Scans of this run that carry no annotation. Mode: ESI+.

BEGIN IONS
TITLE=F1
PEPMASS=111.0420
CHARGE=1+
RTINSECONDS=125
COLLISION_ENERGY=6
111.042 999
110.058 125
111.078 106
110.083 5
END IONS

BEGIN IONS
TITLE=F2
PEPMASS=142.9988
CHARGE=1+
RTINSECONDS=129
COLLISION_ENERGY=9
104.024 999
107.083 841
100.073 612
127.020 437
117.065 423
103.953 325
125.065 265
113.045 251
END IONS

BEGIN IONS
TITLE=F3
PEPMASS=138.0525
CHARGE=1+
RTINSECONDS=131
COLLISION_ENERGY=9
138.052 999
111.040 6
136.033 5
END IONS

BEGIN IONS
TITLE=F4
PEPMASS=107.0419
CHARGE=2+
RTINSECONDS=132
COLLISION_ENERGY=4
109.071 999
109.049 986
109.100 684
END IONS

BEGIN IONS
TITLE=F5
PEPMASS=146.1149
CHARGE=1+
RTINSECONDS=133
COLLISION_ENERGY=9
146.115 999
118.062 47
100.073 46
105.065 34
128.022 27
129.049 24
105.952 23
107.047 21
103.035 20
115.050 20
104.067 19
127.021 16
113.056 15
110.004 15
100.953 15
131.071 15
101.079 14
131.957 14
END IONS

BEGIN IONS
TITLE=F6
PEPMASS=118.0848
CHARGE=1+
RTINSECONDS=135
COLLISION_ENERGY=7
118.085 999
118.063 20
118.145 6
END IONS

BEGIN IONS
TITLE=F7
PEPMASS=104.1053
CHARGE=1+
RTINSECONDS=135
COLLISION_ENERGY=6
104.105 999
104.070 50
103.051 38
END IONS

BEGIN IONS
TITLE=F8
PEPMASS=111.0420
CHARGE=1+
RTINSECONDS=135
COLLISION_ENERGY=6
111.042 999
111.078 136
110.058 19
110.963 9
END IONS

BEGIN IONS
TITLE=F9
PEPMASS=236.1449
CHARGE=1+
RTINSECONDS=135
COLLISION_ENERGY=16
236.145 999
138.961 64
138.063 53
103.037 46
144.098 41
120.950 35
118.988 33
218.137 26
163.026 24
135.061 24
178.994 23
158.023 22
163.071 22
119.987 21
117.952 21
136.928 20
179.985 18
177.087 18
END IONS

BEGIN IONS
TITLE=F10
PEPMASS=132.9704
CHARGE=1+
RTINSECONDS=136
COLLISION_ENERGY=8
104.052 999
105.069 940
118.025 907
119.032 789
102.090 558
106.069 532
117.029 439
107.083 292
END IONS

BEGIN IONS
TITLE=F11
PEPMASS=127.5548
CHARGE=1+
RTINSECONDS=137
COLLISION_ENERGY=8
110.973 999
100.062 886
112.070 812
109.045 698
110.033 452
109.078 438
112.967 348
END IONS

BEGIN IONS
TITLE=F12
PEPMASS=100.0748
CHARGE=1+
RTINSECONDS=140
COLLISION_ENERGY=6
100.035 999
100.082 894
END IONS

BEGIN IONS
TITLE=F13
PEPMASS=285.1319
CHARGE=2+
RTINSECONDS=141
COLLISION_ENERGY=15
107.047 999
269.112 793
285.131 374
175.071 294
237.086 212
209.091 171
178.083 159
161.056 140
137.057 135
254.107 132
269.611 131
143.047 129
147.041 128
145.062 109
526.214 99
270.118 84
267.097 71
131.002 67
END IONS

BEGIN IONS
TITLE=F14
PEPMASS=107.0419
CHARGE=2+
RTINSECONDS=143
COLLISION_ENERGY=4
111.044 999
109.068 824
110.052 314
105.068 269
109.103 94
END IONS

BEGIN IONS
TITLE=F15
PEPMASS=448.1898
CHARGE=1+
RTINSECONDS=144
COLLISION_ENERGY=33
107.047 999
269.113 400
286.140 291
143.047 218
237.086 156
145.062 132
287.143 121
137.055 117
108.050 101
175.071 93
270.116 79
178.084 64
286.101 62
156.063 56
109.024 51
190.082 47
252.106 42
233.102 42
END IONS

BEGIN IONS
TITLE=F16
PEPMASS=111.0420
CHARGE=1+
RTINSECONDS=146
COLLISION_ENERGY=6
111.041 999
111.078 102
END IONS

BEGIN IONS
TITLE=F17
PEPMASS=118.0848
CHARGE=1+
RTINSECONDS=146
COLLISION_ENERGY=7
118.084 999
102.044 9
END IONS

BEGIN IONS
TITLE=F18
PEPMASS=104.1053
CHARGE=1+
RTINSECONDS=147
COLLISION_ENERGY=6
104.105 999
104.070 11
END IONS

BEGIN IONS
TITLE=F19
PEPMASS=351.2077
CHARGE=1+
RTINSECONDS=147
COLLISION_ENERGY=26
274.123 999
142.083 917
256.115 861
246.129 724
228.118 369
130.084 362
332.143 334
144.136 240
176.103 171
107.047 159
136.928 152
248.140 138
248.091 136
277.115 130
212.086 123
210.107 123
275.125 115
114.088 109
END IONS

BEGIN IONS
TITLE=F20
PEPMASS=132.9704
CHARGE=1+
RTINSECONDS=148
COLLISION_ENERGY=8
107.084 999
107.058 761
117.042 728
115.051 668
115.005 530
131.067 501
132.971 470
106.048 323
108.040 312
103.053 270
105.067 215
END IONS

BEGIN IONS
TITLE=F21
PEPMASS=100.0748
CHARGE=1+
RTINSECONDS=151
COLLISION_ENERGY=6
100.079 999
100.021 350
100.035 141
END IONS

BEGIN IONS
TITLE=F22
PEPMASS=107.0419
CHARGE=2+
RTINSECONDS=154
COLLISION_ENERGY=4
110.059 999
109.071 927
105.070 638
111.040 403
END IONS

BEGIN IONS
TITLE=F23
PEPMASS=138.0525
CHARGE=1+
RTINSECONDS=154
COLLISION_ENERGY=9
138.052 999
120.042 88
121.035 49
121.098 37
102.023 19
110.102 18
110.032 15
110.059 8
END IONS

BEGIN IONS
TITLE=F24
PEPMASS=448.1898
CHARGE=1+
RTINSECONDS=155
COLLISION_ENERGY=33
107.047 999
269.113 748
175.069 225
126.052 204
178.083 168
121.064 140
287.139 130
286.140 125
237.084 122
285.123 113
221.089 109
284.122 106
253.108 94
373.050 92
232.130 85
108.049 84
192.099 82
301.770 79
END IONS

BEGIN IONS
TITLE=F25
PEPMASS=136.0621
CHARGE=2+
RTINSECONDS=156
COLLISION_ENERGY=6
138.052 999
107.040 198
119.029 123
138.001 117
120.041 89
110.060 87
107.083 67
108.044 67
121.058 65
138.017 59
118.991 51
138.612 34
138.165 34
119.546 20
END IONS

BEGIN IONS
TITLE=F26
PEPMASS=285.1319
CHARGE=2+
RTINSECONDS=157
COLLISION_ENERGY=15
107.047 999
269.113 379
175.071 349
143.047 235
285.133 199
237.086 189
209.094 181
147.041 175
137.059 144
269.611 139
527.215 130
178.083 117
182.967 116
526.217 106
270.115 105
195.582 97
287.143 90
121.063 87
END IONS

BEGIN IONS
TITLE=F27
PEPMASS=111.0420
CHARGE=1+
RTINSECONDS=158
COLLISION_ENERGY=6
111.042 999
111.078 45
111.104 15
END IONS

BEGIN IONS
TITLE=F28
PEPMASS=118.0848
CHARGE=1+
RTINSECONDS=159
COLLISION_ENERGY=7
118.084 999
118.120 63
118.063 31
117.986 8
END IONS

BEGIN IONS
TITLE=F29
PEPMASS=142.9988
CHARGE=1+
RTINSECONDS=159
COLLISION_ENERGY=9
114.089 999
103.052 913
142.997 812
129.065 784
116.104 662
102.009 554
125.021 486
127.022 312
118.941 256
127.051 199
124.967 181
116.120 127
100.964 105
111.040 98
END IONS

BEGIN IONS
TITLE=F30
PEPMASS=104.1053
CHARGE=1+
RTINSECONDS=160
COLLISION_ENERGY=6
104.105 999
104.067 135
103.052 36
END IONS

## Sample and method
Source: Homo sapiens
Acquired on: Agilent 6550 QTOF
Clinical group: unexplained infertility
Material: follicular fluid
Method: RPLC positive mode
This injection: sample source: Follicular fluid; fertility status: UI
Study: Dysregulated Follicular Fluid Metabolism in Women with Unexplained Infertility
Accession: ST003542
